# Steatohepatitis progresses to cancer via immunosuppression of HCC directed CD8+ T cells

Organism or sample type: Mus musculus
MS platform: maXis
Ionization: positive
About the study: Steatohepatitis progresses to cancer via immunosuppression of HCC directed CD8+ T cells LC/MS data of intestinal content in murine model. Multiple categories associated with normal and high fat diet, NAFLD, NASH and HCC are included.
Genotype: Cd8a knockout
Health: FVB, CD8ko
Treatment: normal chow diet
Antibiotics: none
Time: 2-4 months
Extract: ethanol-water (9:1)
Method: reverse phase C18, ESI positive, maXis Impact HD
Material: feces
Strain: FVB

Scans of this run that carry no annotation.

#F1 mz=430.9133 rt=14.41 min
++++ (> 60 %) | 226.9518
++ (5–25 %) | 90.9784	158.9642	184.8888	191.1022	294.9359	362.9237	428.3643	429.2206	429.3803

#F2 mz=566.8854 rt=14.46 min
++++ (> 60 %) | 226.9507
+++ (25–60 %) | 158.9632	294.9415	362.9174
++ (5–25 %) | 172.9149	188.0272	317.0102	363.9248	430.9191	523.3888

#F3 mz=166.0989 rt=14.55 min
++++ (> 60 %) | 166.0983
+++ (25–60 %) | 124.0868	148.0840
++ (5–25 %) | 102.9771	124.0645	149.0322
+ (≤ 5 %) | 125.0795

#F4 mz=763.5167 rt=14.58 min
++++ (> 60 %) | 101.0702
++ (5–25 %) | 158.9648	226.9538	488.8755	693.5561
+ (≤ 5 %) | 216.9234	352.8011	694.5756	760.6869	763.5107

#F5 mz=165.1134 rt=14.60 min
++++ (> 60 %) | 165.1096
+++ (25–60 %) | 124.0883	148.0903
++ (5–25 %) | 118.9701	123.0919	124.0457	125.0806	147.0838	149.0655	149.0899

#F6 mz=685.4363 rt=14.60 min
++++ (> 60 %) | 685.4343
++ (5–25 %) | 90.9749	226.9559	320.8496	344.0466	538.8155	667.4323	667.7932	682.6603
+ (≤ 5 %) | 438.2928

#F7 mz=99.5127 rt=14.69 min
++++ (> 60 %) | 88.0048	97.0100
++ (5–25 %) | 78.9989	98.0089
+ (≤ 5 %) | 78.0003	88.0370	89.0005	92.9474

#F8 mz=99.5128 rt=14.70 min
++++ (> 60 %) | 88.0051	97.0098
++ (5–25 %) | 78.9984	87.0044	89.0024	98.0077
+ (≤ 5 %) | 83.9969	92.9464	97.0427

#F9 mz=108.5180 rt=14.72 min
++++ (> 60 %) | 87.0042
+++ (25–60 %) | 86.0067	88.0048	96.0104	98.0152
++ (5–25 %) | 95.0103	99.0174	104.9369	105.0140	106.0198

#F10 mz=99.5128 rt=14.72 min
++++ (> 60 %) | 87.0040	97.0105
+++ (25–60 %) | 88.0046	96.0100
++ (5–25 %) | 77.9985	79.0011	89.0052	90.9488	91.0061	98.0068

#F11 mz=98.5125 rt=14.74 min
++++ (> 60 %) | 87.0045	96.0099
++ (5–25 %) | 77.9986	86.0066	88.0047	90.9481	97.0101
+ (≤ 5 %) | 88.9513

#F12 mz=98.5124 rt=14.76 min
++++ (> 60 %) | 87.0043	96.0095
++ (5–25 %) | 77.9994	86.0070	95.0116
+ (≤ 5 %) | 88.0088	90.9495	97.0109

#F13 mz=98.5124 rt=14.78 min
++++ (> 60 %) | 87.0042	96.0098
++ (5–25 %) | 77.9986	86.0073	90.9488	95.0119
+ (≤ 5 %) | 82.9965	97.0088

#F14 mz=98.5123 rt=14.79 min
++++ (> 60 %) | 87.0042	96.0097
++ (5–25 %) | 77.9980	86.0062	95.0118
+ (≤ 5 %) | 88.0052	90.9485	97.0105

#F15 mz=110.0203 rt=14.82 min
++++ (> 60 %) | 87.0044
+++ (25–60 %) | 96.0097
++ (5–25 %) | 77.9992	86.0068	95.0122	98.0138	99.0133	105.0147
+ (≤ 5 %) | 97.0101	99.9478

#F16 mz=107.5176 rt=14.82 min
++++ (> 60 %) | 86.0064
+++ (25–60 %) | 95.0126
++ (5–25 %) | 90.9063	94.9596	97.9527	103.8670

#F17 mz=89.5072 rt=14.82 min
++++ (> 60 %) | 87.0043
++ (5–25 %) | 77.9992	86.0070

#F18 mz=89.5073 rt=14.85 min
++++ (> 60 %) | 87.0043
++ (5–25 %) | 77.9990	86.0068

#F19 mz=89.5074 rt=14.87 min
++++ (> 60 %) | 87.0043
++ (5–25 %) | 77.9990	86.0067

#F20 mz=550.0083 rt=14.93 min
++++ (> 60 %) | 526.9926
++ (5–25 %) | 115.9570	133.9726	166.9489	202.9639	247.9342	518.7207	527.4951	528.0062	538.4992

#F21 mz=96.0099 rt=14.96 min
++++ (> 60 %) | 87.0045
+++ (25–60 %) | 86.0081	96.0098
++ (5–25 %) | 77.9961	81.9402	88.9526	90.9431	91.0756	93.0145

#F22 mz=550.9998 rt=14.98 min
++++ (> 60 %) | 526.9866
+++ (25–60 %) | 133.9708	247.9334	527.4941	528.9939	537.0068
++ (5–25 %) | 115.9617	321.9314	470.9870	500.0880

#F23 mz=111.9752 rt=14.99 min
++++ (> 60 %) | 87.0047	96.0099
+++ (25–60 %) | 99.9480
++ (5–25 %) | 77.9996	88.0045	89.0016	90.9482	97.0102	98.0095	99.0144

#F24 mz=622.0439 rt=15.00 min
++++ (> 60 %) | 415.9748	448.2761	563.7904	569.6859	578.2136
+++ (25–60 %) | 433.3098	461.2560	477.9969	546.4111	573.6392

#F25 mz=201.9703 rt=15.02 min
++++ (> 60 %) | 158.9626	176.9725
+++ (25–60 %) | 90.9466	114.9723	128.9528	135.9469	136.9528	146.9609	177.9581
++ (5–25 %) | 118.9430
